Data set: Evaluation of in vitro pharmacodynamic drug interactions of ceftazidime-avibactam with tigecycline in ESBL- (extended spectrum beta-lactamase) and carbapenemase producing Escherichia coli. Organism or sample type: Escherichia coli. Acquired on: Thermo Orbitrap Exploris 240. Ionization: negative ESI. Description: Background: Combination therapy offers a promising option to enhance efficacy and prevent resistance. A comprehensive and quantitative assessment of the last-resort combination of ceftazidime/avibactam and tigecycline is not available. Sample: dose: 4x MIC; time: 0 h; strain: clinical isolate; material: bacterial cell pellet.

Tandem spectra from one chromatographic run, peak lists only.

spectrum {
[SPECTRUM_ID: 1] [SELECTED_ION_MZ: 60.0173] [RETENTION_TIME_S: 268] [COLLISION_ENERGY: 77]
# m/z|norm. int.
60.0173|9999
59.0139|55
}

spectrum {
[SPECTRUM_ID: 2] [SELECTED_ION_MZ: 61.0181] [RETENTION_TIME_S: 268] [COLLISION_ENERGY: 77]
# m/z|norm. int.
61.0181|9999
}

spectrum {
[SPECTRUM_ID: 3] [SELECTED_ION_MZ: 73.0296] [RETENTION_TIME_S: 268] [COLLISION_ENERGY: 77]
# m/z|norm. int.
73.0296|9999
41.2927|335
}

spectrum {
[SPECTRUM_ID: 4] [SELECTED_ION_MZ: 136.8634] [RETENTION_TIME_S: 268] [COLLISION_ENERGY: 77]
# m/z|norm. int.
136.8630|9999
90.0963|476
87.9445|543
}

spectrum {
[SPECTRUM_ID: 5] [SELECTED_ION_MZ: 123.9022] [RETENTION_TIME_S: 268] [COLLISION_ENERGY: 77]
# m/z|norm. int.
123.9019|9999
99.7396|831
98.6149|793
85.8764|841
74.6356|857
65.4074|759
43.4096|764
43.0603|807
}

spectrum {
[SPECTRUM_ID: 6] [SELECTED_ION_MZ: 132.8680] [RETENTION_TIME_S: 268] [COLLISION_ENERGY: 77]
# m/z|norm. int.
132.8681|9999
40.0163|185
}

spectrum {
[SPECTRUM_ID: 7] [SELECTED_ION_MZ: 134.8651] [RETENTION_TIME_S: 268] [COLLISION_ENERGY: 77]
# m/z|norm. int.
134.8657|9999
69.6841|187
59.4203|192
41.8680|172
}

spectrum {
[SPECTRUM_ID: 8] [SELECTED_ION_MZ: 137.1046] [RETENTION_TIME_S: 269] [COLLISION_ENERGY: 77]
# m/z|norm. int.
137.1048|9999
70.9516|58
}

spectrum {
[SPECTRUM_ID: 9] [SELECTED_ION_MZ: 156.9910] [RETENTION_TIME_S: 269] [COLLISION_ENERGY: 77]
# m/z|norm. int.
114.1267|1114
67.3873|1055
59.0139|9999
}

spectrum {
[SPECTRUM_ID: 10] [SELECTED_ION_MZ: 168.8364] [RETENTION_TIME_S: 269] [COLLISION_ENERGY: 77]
# m/z|norm. int.
168.8372|9701
152.0622|9999
144.1074|5322
108.0729|6230
72.0096|6088
}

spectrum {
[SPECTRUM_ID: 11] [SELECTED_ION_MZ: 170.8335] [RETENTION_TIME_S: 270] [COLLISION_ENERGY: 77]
# m/z|norm. int.
170.8338|9999
154.0682|2322
}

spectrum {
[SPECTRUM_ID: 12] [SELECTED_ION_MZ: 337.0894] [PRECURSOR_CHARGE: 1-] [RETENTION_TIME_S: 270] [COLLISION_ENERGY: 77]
# m/z|norm. int.
244.8666|9994
172.9622|8910
162.1694|8315
61.9888|9999
}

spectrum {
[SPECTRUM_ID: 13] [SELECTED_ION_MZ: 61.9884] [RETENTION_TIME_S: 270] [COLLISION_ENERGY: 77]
# m/z|norm. int.
61.9885|9999
45.9935|662
}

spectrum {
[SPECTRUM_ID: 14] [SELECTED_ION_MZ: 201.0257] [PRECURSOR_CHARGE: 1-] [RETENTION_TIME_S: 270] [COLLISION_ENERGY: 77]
# m/z|norm. int.
201.0257|590
77.9130|428
59.0139|9999
47.9848|416
45.9730|483
}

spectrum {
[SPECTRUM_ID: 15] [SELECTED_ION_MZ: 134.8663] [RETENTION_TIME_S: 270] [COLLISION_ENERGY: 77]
# m/z|norm. int.
134.8657|9999
118.1591|169
99.9255|384
}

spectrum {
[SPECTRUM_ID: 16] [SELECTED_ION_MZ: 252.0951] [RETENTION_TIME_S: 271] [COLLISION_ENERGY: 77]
# m/z|norm. int.
191.0490|3049
170.0927|9999
153.0660|7411
72.0094|4231
}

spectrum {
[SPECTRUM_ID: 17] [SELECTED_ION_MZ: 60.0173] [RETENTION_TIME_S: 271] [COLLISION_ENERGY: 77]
# m/z|norm. int.
60.0173|9999
}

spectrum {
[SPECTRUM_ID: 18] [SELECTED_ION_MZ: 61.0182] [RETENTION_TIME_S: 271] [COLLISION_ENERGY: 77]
# m/z|norm. int.
61.0182|9999
}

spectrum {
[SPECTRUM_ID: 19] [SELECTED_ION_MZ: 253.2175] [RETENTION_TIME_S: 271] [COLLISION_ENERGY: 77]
# m/z|norm. int.
253.2175|9999
209.1553|675
}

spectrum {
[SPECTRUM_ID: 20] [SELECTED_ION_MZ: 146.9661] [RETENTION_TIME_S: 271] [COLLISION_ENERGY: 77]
# m/z|norm. int.
71.0503|306
61.9884|9999
45.9936|455
}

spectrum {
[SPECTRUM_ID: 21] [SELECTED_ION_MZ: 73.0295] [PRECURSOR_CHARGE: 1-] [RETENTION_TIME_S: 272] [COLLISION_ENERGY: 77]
# m/z|norm. int.
73.0296|9999
}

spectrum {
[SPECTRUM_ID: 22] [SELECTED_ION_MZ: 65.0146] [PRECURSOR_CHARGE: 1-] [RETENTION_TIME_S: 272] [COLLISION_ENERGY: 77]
# m/z|norm. int.
65.0146|9999
52.7596|358
}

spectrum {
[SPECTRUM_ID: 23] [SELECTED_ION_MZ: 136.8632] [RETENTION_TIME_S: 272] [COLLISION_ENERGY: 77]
# m/z|norm. int.
136.8630|9999
90.0958|659
67.0700|521
67.0375|478
60.9922|518
}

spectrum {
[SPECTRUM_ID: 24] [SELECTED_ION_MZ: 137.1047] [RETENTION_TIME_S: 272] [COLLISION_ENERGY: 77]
# m/z|norm. int.
137.1047|9999
136.8920|272
136.8631|1157
}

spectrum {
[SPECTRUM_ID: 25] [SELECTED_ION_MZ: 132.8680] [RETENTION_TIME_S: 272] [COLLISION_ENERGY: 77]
# m/z|norm. int.
132.8681|9999
115.5453|158
102.4116|180
}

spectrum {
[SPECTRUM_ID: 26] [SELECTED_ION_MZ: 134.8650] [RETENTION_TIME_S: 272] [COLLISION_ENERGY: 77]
# m/z|norm. int.
134.8657|9999
127.0699|173
103.0444|171
99.9262|255
92.1122|198
77.0588|194
}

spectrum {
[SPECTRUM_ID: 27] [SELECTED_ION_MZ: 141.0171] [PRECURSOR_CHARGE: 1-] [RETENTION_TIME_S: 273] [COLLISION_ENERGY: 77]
# m/z|norm. int.
59.0139|9999
}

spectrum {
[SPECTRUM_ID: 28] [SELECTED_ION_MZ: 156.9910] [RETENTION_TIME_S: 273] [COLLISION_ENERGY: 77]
# m/z|norm. int.
110.8533|1173
106.9948|942
76.0773|1047
59.0139|9999
}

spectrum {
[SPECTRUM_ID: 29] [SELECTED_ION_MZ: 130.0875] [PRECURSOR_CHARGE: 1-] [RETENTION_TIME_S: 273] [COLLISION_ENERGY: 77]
# m/z|norm. int.
130.0876|9999
58.8097|216
}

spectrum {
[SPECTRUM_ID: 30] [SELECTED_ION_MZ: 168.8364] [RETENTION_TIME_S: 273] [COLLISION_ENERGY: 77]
# m/z|norm. int.
168.8363|9999
155.8976|3305
152.0630|6318
104.9602|3601
73.8745|3567
72.0095|4719
61.0029|4235
}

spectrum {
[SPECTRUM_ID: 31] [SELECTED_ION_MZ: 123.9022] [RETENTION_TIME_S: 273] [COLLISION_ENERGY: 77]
# m/z|norm. int.
123.9022|9999
93.0404|909
80.9178|826
65.9256|778
41.0146|1319
}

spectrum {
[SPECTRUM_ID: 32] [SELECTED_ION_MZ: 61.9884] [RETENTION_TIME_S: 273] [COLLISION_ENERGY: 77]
# m/z|norm. int.
61.9884|9999
45.9935|691
}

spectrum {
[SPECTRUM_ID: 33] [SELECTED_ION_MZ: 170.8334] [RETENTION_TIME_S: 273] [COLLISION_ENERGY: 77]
# m/z|norm. int.
170.8329|9999
154.0698|3518
87.0780|1808
}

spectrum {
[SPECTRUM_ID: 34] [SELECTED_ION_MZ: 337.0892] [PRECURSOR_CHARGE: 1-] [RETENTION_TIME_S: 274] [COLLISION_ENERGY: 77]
# m/z|norm. int.
273.0559|5556
264.2822|5234
236.9019|5732
79.1050|6030
61.9886|9999
}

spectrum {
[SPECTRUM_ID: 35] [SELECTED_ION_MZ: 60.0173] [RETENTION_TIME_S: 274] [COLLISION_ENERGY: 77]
# m/z|norm. int.
60.0173|9999
}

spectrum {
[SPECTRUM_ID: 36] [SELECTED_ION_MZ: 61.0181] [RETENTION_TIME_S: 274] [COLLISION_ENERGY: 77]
# m/z|norm. int.
61.0182|9999
}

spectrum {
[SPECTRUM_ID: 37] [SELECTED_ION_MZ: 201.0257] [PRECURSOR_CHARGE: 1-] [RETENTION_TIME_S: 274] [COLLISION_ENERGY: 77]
# m/z|norm. int.
201.0263|582
157.0362|655
60.9427|385
59.0140|9999
}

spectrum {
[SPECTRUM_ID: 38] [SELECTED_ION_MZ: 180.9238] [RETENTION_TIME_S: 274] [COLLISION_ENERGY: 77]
# m/z|norm. int.
180.9248|2009
112.9231|1988
103.9072|1479
83.0252|9999
}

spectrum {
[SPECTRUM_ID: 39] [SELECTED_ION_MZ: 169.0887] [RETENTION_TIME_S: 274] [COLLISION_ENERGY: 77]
# m/z|norm. int.
169.0884|7190
152.0623|9999
134.3312|6037
95.1923|6300
70.2778|5335
56.3074|6496
50.4627|7005
}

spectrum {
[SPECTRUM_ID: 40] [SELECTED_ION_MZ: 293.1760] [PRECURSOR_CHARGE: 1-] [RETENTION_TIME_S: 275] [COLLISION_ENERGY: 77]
# m/z|norm. int.
236.1057|6376
221.1550|9999
220.1471|5654
193.1604|487
192.1160|613
96.9606|374
71.0139|709
}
